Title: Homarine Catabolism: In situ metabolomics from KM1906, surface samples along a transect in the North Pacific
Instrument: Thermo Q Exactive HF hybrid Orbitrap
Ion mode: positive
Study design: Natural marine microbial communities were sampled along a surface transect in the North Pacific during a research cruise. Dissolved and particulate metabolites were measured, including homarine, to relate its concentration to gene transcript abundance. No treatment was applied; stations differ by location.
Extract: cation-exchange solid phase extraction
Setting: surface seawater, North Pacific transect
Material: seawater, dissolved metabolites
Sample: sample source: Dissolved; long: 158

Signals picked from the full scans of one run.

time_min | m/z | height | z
21.18 | 336.860 | 2.8e4 | -
21.18 | 137.057 | 2.4e4 | -
21.18 | 128.093 | 1.9e4 | -
21.18 | 309.041 | 1.8e4 | -
21.18 | 148.112 | 1.7e4 | -
21.18 | 67.042 | 1.6e4 | -
21.18 | 170.118 | 1.6e4 | -
21.19 | 85.051 | 4.2e4 | -
21.19 | 259.916 | 2.8e4 | -
21.19 | 261.121 | 2.3e4 | -
21.19 | 173.081 | 2.1e4 | -
21.19 | 239.128 | 2.0e4 | -
21.19 | 414.837 | 1.8e4 | -
21.21 | 244.191 | 5.5e4 | -
21.21 | 217.107 | 4.6e4 | -
21.21 | 159.149 | 1.8e4 | -
21.21 | 232.114 | 1.6e4 | -
21.21 | 97.051 | 1.6e4 | -
21.22 | 273.127 | 5.5e4 | -
21.22 | 125.082 | 2.2e4 | -
21.22 | 222.966 | 2.0e4 | -
21.22 | 86.097 | 2.0e4 | -
21.22 | 103.087 | 1.6e4 | -
21.24 | 250.051 | 3.3e4 | -
21.24 | 123.117 | 2.0e4 | -
21.24 | 212.165 | 1.7e4 | -
21.24 | 104.107 | 1.7e4 | -
21.26 | 88.113 | 5.0e4 | -
21.26 | 181.939 | 3.8e4 | -
21.26 | 124.041 | 2.7e4 | -
21.26 | 298.910 | 2.0e4 | -
21.26 | 358.842 | 1.9e4 | -
21.26 | 107.061 | 1.9e4 | -
21.26 | 100.040 | 1.8e4 | -
21.26 | 300.943 | 1.6e4 | -
21.26 | 206.140 | 1.5e4 | -
21.27 | 246.099 | 2.9e4 | -
21.27 | 113.046 | 1.7e4 | -
21.27 | 376.938 | 1.7e4 | -
21.29 | 105.043 | 4.4e4 | -
